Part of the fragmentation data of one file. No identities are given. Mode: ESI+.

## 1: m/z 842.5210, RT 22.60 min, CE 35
268.0234 ... 13
419.2536 ... 19
478.3274 ... 424
479.3308 ... 31
502.3274 ... 182
503.3305 ... 12
527.2065 ... 29
562.2802 ... 81
575.5019 ... 160
576.5056 ... 16
586.2801 ... 461
587.2833 ... 32
737.4418 ... 73
781.5552 ... 18
783.4384 ... 11
796.5153 ... 1000
797.5186 ... 116

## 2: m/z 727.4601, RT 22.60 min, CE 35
271.1513 ... 7
287.1462 ... 10
331.1722 ... 6
375.1986 ... 12
375.3230 ... 5
390.2763 ... 6
435.2196 ... 6
463.2511 ... 23
479.2463 ... 10
507.2780 ... 7
544.5056 ... 11
551.3563 ... 9
601.3186 ... 16
641.3505 ... 88
667.4852 ... 7
668.4985 ... 178
669.5019 ... 6
727.4598 ... 1000

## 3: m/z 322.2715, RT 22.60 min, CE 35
126.0515 ... 506
178.2278 ... 15
192.0798 ... 27
240.2679 ... 51
256.2993 ... 389
257.3027 ... 13
263.2577 ... 36
264.2657 ... 18
275.8886 ... 12
277.0956 ... 26
277.9040 ... 34
278.2817 ... 23
293.8990 ... 295
294.8958 ... 38
296.2920 ... 1000
297.2950 ... 46
299.0304 ... 29
299.1531 ... 11
303.2319 ... 29
304.2341 ... 21
305.1572 ... 20
305.1904 ... 26
305.2107 ... 72
305.2466 ... 63
322.2715 ... 275

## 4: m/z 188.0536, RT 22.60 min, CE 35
88.0215 ... 37
93.0574 ... 352
106.0652 ... 196
106.9046 ... 56
107.0684 ... 42
114.9715 ... 84
117.0697 ... 27
119.9750 ... 58
131.0854 ... 69
142.9912 ... 223
144.9887 ... 61
145.1012 ... 168
145.9545 ... 118
146.0296 ... 48
146.0599 ... 35
146.1044 ... 23
146.9889 ... 12
147.9311 ... 1000
147.9519 ... 35
159.0803 ... 45
159.1169 ... 92
163.9402 ... 52
163.9649 ... 67
164.9995 ... 47
165.9414 ... 37
166.0076 ... 93
169.9977 ... 22
170.0433 ... 158
170.0809 ... 28
188.0539 ... 96

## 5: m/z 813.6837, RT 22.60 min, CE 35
478.3276 ... 47
494.2312 ... 62
502.3259 ... 115
503.3307 ... 32
518.2285 ... 30
534.2604 ... 24
535.2651 ... 37
550.2575 ... 503
551.2604 ... 73
574.2577 ... 359
575.2621 ... 58
575.5013 ... 39
628.5362 ... 27
629.3726 ... 30
629.5380 ... 104
630.5408 ... 48
736.5985 ... 42
752.5281 ... 46
753.5292 ... 236
754.4145 ... 193
754.5366 ... 154
755.4937 ... 66
780.5507 ... 84
781.5542 ... 56
782.5541 ... 46
795.5343 ... 69
795.6727 ... 1000
796.5399 ... 62
796.6762 ... 172

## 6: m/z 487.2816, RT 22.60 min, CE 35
184.0724 ... 19
240.0992 ... 207
276.9171 ... 16
285.2421 ... 190
286.2448 ... 37
292.2351 ... 17
311.1979 ... 21
314.0675 ... 21
315.1793 ... 42
336.1585 ... 32
345.1636 ... 45
359.2056 ... 35
360.2096 ... 72
421.1658 ... 62
441.3206 ... 62
442.3225 ... 15
445.2764 ... 162
446.2801 ... 26
447.1814 ... 108
448.7399 ... 204
449.2410 ... 92
449.7421 ... 25
450.2293 ... 197
450.2973 ... 1000
451.2326 ... 36
451.3003 ... 205
452.3028 ... 27
457.7446 ... 938
458.2463 ... 384
458.7485 ... 82
463.8591 ... 16
468.3102 ... 16
469.2931 ... 19
469.3316 ... 23
469.4047 ... 19
471.3308 ... 49

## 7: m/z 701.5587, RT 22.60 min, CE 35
227.1984 ... 80
266.2824 ... 112
267.2859 ... 45
337.2720 ... 470
338.2755 ... 262
349.3062 ... 235
350.3096 ... 43
364.2595 ... 924
365.2631 ... 431
366.2655 ... 43
502.3286 ... 11
503.3053 ... 221
519.3279 ... 58
525.3385 ... 667
526.3432 ... 151
559.3829 ... 55
559.5080 ... 12
560.5105 ... 68
573.3998 ... 44
575.5019 ... 18
599.1008 ... 75
624.4756 ... 48
642.3433 ... 35
643.3128 ... 30
643.3196 ... 35
658.2537 ... 39
682.5669 ... 26
683.3681 ... 31
683.5492 ... 1000
684.5515 ... 209
685.4721 ... 47

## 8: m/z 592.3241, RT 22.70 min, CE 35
184.0729 ... 94
335.2572 ... 31
345.6658 ... 42
407.2060 ... 51
416.2428 ... 30
446.2294 ... 56
447.2373 ... 170
449.2540 ... 60
450.2574 ... 10
450.2954 ... 37
475.4694 ... 27
489.1150 ... 26
492.4776 ... 55
493.4810 ... 52
532.2493 ... 35
533.2622 ... 39
541.2531 ... 151
541.7536 ... 66
561.3611 ... 55
561.8643 ... 1000
562.3659 ... 521
562.8659 ... 159
563.3625 ... 59
563.8628 ... 10
573.3755 ... 208
573.4477 ... 43
573.4915 ... 167
573.5811 ... 47
574.2931 ... 12
574.4047 ... 859
574.4888 ... 98
575.4058 ... 237
575.4659 ... 57
576.4048 ... 10

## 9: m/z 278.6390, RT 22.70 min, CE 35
86.0961 ... 11
95.0851 ... 28
104.1066 ... 254
109.1007 ... 26
112.9906 ... 33
121.1007 ... 10
123.1164 ... 20
135.1164 ... 13
137.1320 ... 17
149.0229 ... 35
158.0388 ... 15
161.1320 ... 10
169.0450 ... 47
184.0730 ... 270
195.1376 ... 12
201.0459 ... 31
205.0856 ... 14
209.1532 ... 11
219.0566 ... 30
233.0694 ... 13
240.0992 ... 1000
241.1028 ... 70
242.1222 ... 38
243.2105 ... 53
256.0032 ... 17
261.1467 ... 11
261.1606 ... 27
261.1847 ... 28
261.2211 ... 130
262.1338 ... 21
270.1354 ... 125

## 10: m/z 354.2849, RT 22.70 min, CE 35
103.0752 ... 1000
104.0784 ... 49
119.0701 ... 41
121.0857 ... 13
163.1327 ... 34
175.1327 ... 169
176.1360 ... 11
337.2581 ... 50

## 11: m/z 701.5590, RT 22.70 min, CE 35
248.1238 ... 58
270.1452 ... 31
337.2732 ... 21
349.3071 ... 81
364.2609 ... 110
365.2637 ... 19
398.2031 ... 167
416.2137 ... 1000
455.2245 ... 74
503.3053 ... 11
519.3274 ... 15
520.2504 ... 40
521.2350 ... 28
525.3396 ... 277
526.2591 ... 42
526.3430 ... 54
538.2616 ... 187
539.2468 ... 23
544.2726 ... 63
556.2720 ... 370
561.5248 ... 13
603.8446 ... 27
641.4612 ... 40
642.3843 ... 13
643.3183 ... 31
652.3717 ... 58
652.8739 ... 12
666.3203 ... 68
683.5488 ... 500
684.3297 ... 514
684.5517 ... 132
685.3206 ... 14

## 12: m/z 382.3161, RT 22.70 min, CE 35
103.0754 ... 1000
104.0787 ... 38
119.0703 ... 47
175.1327 ... 461
176.1362 ... 35
184.0734 ... 51
220.1906 ... 18
255.1354 ... 88
257.1147 ... 109
265.2723 ... 12
272.1017 ... 28
284.2946 ... 183
285.2982 ... 35
319.2263 ... 21
337.2580 ... 57
341.1999 ... 21
346.2740 ... 10
347.1988 ... 42
347.2576 ... 16
359.2101 ... 52
364.1939 ... 56
364.2586 ... 30
364.2855 ... 21
365.2087 ... 319
365.2671 ... 32
365.3210 ... 25

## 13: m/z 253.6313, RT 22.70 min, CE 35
69.0697 ... 45
81.0698 ... 86
95.0855 ... 170
97.1011 ... 55
104.1069 ... 292
109.1011 ... 127
111.1166 ... 68
112.9910 ... 154
123.1167 ... 136
135.1166 ... 34
143.0855 ... 28
157.1009 ... 135
158.0389 ... 287
169.0454 ... 298
169.1011 ... 44
171.1167 ... 80
183.1168 ... 116
184.0733 ... 574
197.1327 ... 221
197.1539 ... 71
209.1325 ... 28
211.1121 ... 37
211.1483 ... 231
212.0494 ... 72
217.1955 ... 239
219.2105 ... 213
225.1270 ... 28
225.1635 ... 154
235.1332 ... 150
235.1479 ... 99
235.1693 ... 279
235.2057 ... 504
235.2421 ... 134
237.2215 ... 248
240.0996 ... 1000
245.1274 ... 126

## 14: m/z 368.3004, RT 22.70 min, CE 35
103.0744 ... 257
119.0692 ... 15
175.1321 ... 90
184.0727 ... 23
215.1785 ... 10
243.2098 ... 11
270.1929 ... 18
271.1666 ... 11
275.0568 ... 12
288.2034 ... 11
309.2784 ... 1000
310.2818 ... 107
324.3260 ... 42
345.1363 ... 10
350.2151 ... 12
351.1950 ... 12
351.2332 ... 17

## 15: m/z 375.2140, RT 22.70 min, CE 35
118.0862 ... 29
122.0811 ... 65
152.0704 ... 72
161.0597 ... 11
178.2306 ... 11
184.0735 ... 128
194.0810 ... 398
195.0845 ... 11
249.1096 ... 66
278.0958 ... 88
282.2788 ... 63
296.1255 ... 315
326.3414 ... 1000
327.3449 ... 327
330.1490 ... 12
331.1512 ... 47
331.1725 ... 38
334.1691 ... 13
335.1680 ... 114
338.3412 ... 12
339.2311 ... 59
347.1604 ... 120
353.1626 ... 239
353.1999 ... 30
356.2283 ... 53
356.2655 ... 55
356.3519 ... 427
357.1707 ... 34
357.2043 ... 73
357.2449 ... 131
357.2791 ... 230
357.3555 ... 125
358.1400 ... 115
358.2834 ... 37
359.2056 ... 37
371.1740 ... 98

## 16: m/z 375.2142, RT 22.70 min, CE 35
126.0208 ... 61
178.2302 ... 27
184.0725 ... 85
194.0804 ... 244
249.1092 ... 354
275.1615 ... 51
278.0960 ... 75
296.1252 ... 58
315.1939 ... 57
315.2316 ... 53
317.1720 ... 60
317.2098 ... 78
326.3415 ... 281
327.3451 ... 80
329.1735 ... 51
329.2099 ... 60
329.2471 ... 99
331.2246 ... 84
333.1517 ... 51
334.1550 ... 256
335.1666 ... 1000
339.2317 ... 150
347.1602 ... 53
353.1626 ... 134
356.2287 ... 148
356.2661 ... 141
356.3519 ... 135
357.1694 ... 135
357.2058 ... 299
357.2434 ... 532
357.2787 ... 414
358.1412 ... 99
358.2095 ... 51
358.2468 ... 49
359.2065 ... 80
371.1747 ... 60

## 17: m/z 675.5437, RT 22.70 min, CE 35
481.3283 ... 31
482.3312 ... 13
499.3391 ... 1000
500.3424 ... 223
540.3055 ... 12
657.3608 ... 28
657.5324 ... 147
658.5357 ... 33

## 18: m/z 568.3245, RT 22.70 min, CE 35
184.0728 ... 452
185.0763 ... 16
222.0886 ... 45
226.0833 ... 30
239.0910 ... 14
256.0941 ... 14
281.1017 ... 26
299.1123 ... 838
300.1158 ... 49
312.1201 ... 181
326.1360 ... 16
340.1515 ... 22
341.1592 ... 29
354.1670 ... 28
365.1957 ... 98
368.1828 ... 303
369.1863 ... 26
383.2063 ... 1000
384.2098 ... 93
393.2969 ... 39
394.1984 ... 45
410.1934 ... 110
411.2009 ... 177
412.2089 ... 534
413.2125 ... 56
428.2040 ... 53
456.1989 ... 14
507.2475 ... 17
508.2509 ... 121
509.2575 ... 39
522.3186 ... 55
550.2138 ... 16

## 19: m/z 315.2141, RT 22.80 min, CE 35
104.1063 ... 22
121.0638 ... 189
133.0849 ... 250
147.0804 ... 30
165.0901 ... 373
177.1127 ... 56
178.2308 ... 36
185.1155 ... 36
187.1117 ... 26
209.1166 ... 331
227.1287 ... 43
228.0748 ... 57
229.0754 ... 120
230.0800 ... 58
255.1141 ... 59
255.1583 ... 62
269.1915 ... 25
270.1089 ... 36
271.1554 ... 55
279.1755 ... 23
279.2138 ... 21
281.1064 ... 38
283.1073 ... 124
283.1773 ... 32
285.1250 ... 42
287.1388 ... 76
287.2013 ... 22
291.9053 ... 39
292.9142 ... 22
297.0959 ... 47
297.1232 ... 1000
297.1844 ... 159
297.2221 ... 75
297.2599 ... 40
298.1286 ... 197
315.2148 ... 60

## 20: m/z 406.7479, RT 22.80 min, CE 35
184.0724 ... 16
311.1663 ... 53
329.1768 ... 123
330.1799 ... 24
333.1708 ... 36
334.1707 ... 88
335.1663 ... 1000
336.1695 ... 181
337.1674 ... 24
347.1864 ... 28
352.1936 ... 12
371.2588 ... 18
376.1931 ... 61
377.1961 ... 13
388.2532 ... 37
388.2913 ... 13
389.2324 ... 25
389.2678 ... 76
389.3046 ... 27

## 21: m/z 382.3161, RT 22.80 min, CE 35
103.0755 ... 199
126.0221 ... 25
145.1013 ... 18
147.1167 ... 16
159.1169 ... 16
161.1325 ... 19
163.1480 ... 15
175.1328 ... 23
184.0734 ... 124
208.0641 ... 43
213.1641 ... 22
215.1794 ... 33
229.1954 ... 24
239.1794 ... 103
240.1825 ... 16
247.2425 ... 33
253.1949 ... 15
255.2106 ... 27
257.1900 ... 401
258.1934 ... 50
265.2722 ... 30
266.2849 ... 53
284.2948 ... 1000
285.2980 ... 129
341.1252 ... 17
346.2744 ... 30
359.1347 ... 16
363.2712 ... 77
364.1920 ... 95
364.2607 ... 121
364.2817 ... 20
365.2101 ... 124
365.2459 ... 40
365.2663 ... 19
365.2930 ... 25
365.3202 ... 74

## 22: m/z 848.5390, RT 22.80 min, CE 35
478.3274 ... 18
502.3276 ... 89
592.2242 ... 63
721.4769 ... 13
780.5504 ... 1000
781.5537 ... 139
788.5671 ... 12

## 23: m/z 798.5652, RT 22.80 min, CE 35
780.5541 ... 1000
781.5565 ... 282

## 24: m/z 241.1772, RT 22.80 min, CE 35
86.0965 ... 374
87.0999 ... 112
88.0757 ... 98
89.0598 ... 116
90.0630 ... 43
104.1069 ... 78
106.0650 ... 101
124.9998 ... 279
133.0858 ... 128
134.0892 ... 152
145.1012 ... 45
159.1164 ... 44
171.1166 ... 54
178.1153 ... 64
181.0259 ... 1000
182.0293 ... 272
184.0731 ... 87
185.1322 ... 109
195.1227 ... 337
196.0788 ... 55
196.1259 ... 73
199.1116 ... 42
199.1478 ... 60
200.9729 ... 60
213.1023 ... 70
213.1268 ... 49
214.0888 ... 78
218.9826 ... 167
223.1083 ... 46
223.1327 ... 45
223.1453 ... 51
223.1693 ... 97
223.2052 ... 86
224.0907 ... 49
224.1028 ... 49
226.1097 ... 44

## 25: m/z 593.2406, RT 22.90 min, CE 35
184.0720 ... 36
297.9526 ... 27
301.0000 ... 182
339.0150 ... 31
343.1651 ... 16
344.1683 ... 20
357.0261 ... 129
416.2437 ... 96
417.2471 ... 30
432.1345 ... 25
449.2627 ... 21
457.2477 ... 1000
458.2507 ... 120
468.2457 ... 18
489.1931 ... 89
490.1993 ... 37
491.2086 ... 400
492.2115 ... 47
507.2035 ... 29
534.1667 ... 200
535.1688 ... 20
547.2362 ... 164
548.1737 ... 38
548.2416 ... 45
565.2450 ... 59
575.4057 ... 281
576.4084 ... 48

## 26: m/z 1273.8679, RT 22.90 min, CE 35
457.2328 ... 91
508.3399 ... 20
516.3062 ... 241
517.3097 ... 33
575.5036 ... 30
597.4856 ... 286
598.4891 ... 41
721.4783 ... 288
722.4819 ... 55
772.5862 ... 31
773.5906 ... 11
780.5519 ... 1000
781.5545 ... 268
861.6697 ... 35
862.6737 ... 17
1009.6235 ... 15

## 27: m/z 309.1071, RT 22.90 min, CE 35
210.9976 ... 1000
212.0010 ... 49
291.1952 ... 26
291.2111 ... 18
291.2319 ... 20

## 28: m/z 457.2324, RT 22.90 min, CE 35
146.9815 ... 520
176.9921 ... 27
184.0730 ... 15
219.2105 ... 15
237.2210 ... 16
311.2578 ... 1000
312.2610 ... 132
333.2397 ... 172
334.2430 ... 21
337.2735 ... 11
359.2559 ... 11
413.2060 ... 442
414.2093 ... 60
439.2223 ... 26
439.3200 ... 17
441.3207 ... 84

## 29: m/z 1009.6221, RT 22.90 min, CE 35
457.2310 ... 380
458.2346 ... 32
508.3382 ... 38
516.3045 ... 1000
517.3077 ... 109
597.4227 ... 31

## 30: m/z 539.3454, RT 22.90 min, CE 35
184.0732 ... 1000
185.0766 ... 33
481.2322 ... 167

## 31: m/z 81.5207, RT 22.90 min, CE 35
54.0338 ... 56
56.9649 ... 247
61.0073 ... 21
70.0126 ... 292
79.0179 ... 1000

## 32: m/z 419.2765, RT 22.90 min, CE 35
124.9985 ... 21
155.0089 ... 18
155.0666 ... 70
163.0142 ... 59
171.0616 ... 84
181.0249 ... 23
184.0722 ... 40
199.0929 ... 34
265.2517 ... 66
283.2625 ... 48
292.1272 ... 30
293.1351 ... 1000
294.1385 ... 59
333.1668 ... 109
334.1726 ... 31
335.1658 ... 56
337.1819 ... 15
347.1827 ... 16
348.1899 ... 15
350.8920 ... 21
359.2185 ... 15
361.2346 ... 20
375.1969 ... 37
383.2577 ... 15
383.2935 ... 16
398.7614 ... 715
399.2630 ... 535
399.7649 ... 151
400.2923 ... 16
401.2304 ... 41
401.2676 ... 103
401.3040 ... 56
401.3405 ... 28
402.2698 ... 22
403.2325 ... 38
419.2778 ... 245

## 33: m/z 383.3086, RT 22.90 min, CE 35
184.0732 ... 76
271.1537 ... 10
284.2946 ... 31
285.2982 ... 15
299.1124 ... 8
303.1198 ... 7
312.1203 ... 8
327.0780 ... 57
328.0810 ... 11
364.2597 ... 6
365.2473 ... 24
366.2048 ... 6
367.1954 ... 7
383.3088 ... 1000

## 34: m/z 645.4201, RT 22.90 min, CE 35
240.0984 ... 37
311.2571 ... 30
358.1712 ... 151
358.6730 ... 39
366.3355 ... 66
447.1813 ... 57
459.2790 ... 54
473.1973 ... 90
475.7620 ... 31
476.2430 ... 60
476.3117 ... 82
478.3284 ... 1000
479.3318 ... 201
487.7633 ... 116
488.2648 ... 37
490.2935 ... 19
502.3285 ... 963
503.3321 ... 211
504.3377 ... 20
505.2995 ... 256
505.8009 ... 113
517.2996 ... 947
517.8010 ... 440
518.3031 ... 90
532.2703 ... 164
533.2746 ... 29
575.5029 ... 428
576.5060 ... 113
580.3033 ... 50
612.2369 ... 55
615.8828 ... 241
616.1520 ... 22
616.3845 ... 164
616.8859 ... 41
617.1622 ... 24
628.3243 ... 26

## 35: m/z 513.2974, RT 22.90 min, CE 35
184.0733 ... 36
185.0767 ... 10
186.0774 ... 13
240.0991 ... 67
311.2575 ... 69
312.2605 ... 15
327.2010 ... 45
336.2950 ... 10
358.1716 ... 39
447.1807 ... 24
468.3614 ... 236
469.3641 ... 104
472.2367 ... 14
473.1972 ... 47
474.7551 ... 125
475.2565 ... 64
476.2486 ... 97
476.3131 ... 485
477.2478 ... 20
477.3163 ... 115
483.7605 ... 1000
484.2621 ... 477
484.7637 ... 89
494.3230 ... 36
495.3870 ... 35

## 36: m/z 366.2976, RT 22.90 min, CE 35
138.0548 ... 927
145.1009 ... 139
155.0102 ... 467
159.1166 ... 154
168.0655 ... 403
184.0733 ... 357
186.0759 ... 129
188.0702 ... 119
194.1533 ... 129
204.0865 ... 272
211.0942 ... 430
252.1954 ... 550
259.0627 ... 132
263.2005 ... 180
271.0624 ... 164
277.2158 ... 112
286.1436 ... 145
293.2099 ... 157
302.2176 ... 115
307.2632 ... 269
319.2258 ... 110
321.1955 ... 517
343.1566 ... 618
343.1794 ... 126
347.2580 ... 627
347.2937 ... 151
348.1494 ... 176
348.2175 ... 251
348.2604 ... 438
348.2876 ... 1000
349.1451 ... 342
349.1687 ... 272
349.2146 ... 276
349.2369 ... 260
349.2731 ... 119
366.2978 ... 565

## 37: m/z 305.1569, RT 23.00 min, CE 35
95.0845 ... 59
109.1001 ... 90
121.1003 ... 70
135.1160 ... 70
149.1318 ... 74
155.0695 ... 72
161.1316 ... 77
163.1473 ... 61
173.0799 ... 76
184.0729 ... 86
207.1374 ... 95
217.1064 ... 94
221.1533 ... 64
235.1323 ... 57
235.1687 ... 87
236.9063 ... 90
240.0989 ... 296
241.1024 ... 84
249.1843 ... 71
259.2052 ... 134
261.1303 ... 141
261.2212 ... 72
269.1898 ... 142
269.2259 ... 72
277.2160 ... 99
286.1877 ... 79
286.2240 ... 78
287.1086 ... 96
287.1271 ... 349
287.1438 ... 61
287.1634 ... 240
287.2002 ... 1000
287.2366 ... 362
287.2732 ... 106
295.1422 ... 98
305.1568 ... 425

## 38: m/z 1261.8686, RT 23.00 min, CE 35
445.2327 ... 75
496.3401 ... 20
504.3062 ... 223
505.3096 ... 28
575.5033 ... 29
597.4855 ... 278
598.4886 ... 39
721.4782 ... 280
722.4816 ... 53
772.5863 ... 30
773.5883 ... 11
780.5519 ... 1000
781.5543 ... 265
861.6694 ... 36
862.6726 ... 16
985.6232 ... 10

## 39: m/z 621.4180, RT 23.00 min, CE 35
441.2368 ... 8
603.4099 ... 7
621.4179 ... 1000

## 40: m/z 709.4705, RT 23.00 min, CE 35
373.1882 ... 5
393.1781 ... 10
527.3336 ... 25
650.4509 ... 5
651.3214 ... 49
651.3262 ... 13
651.3978 ... 8
709.4699 ... 1000
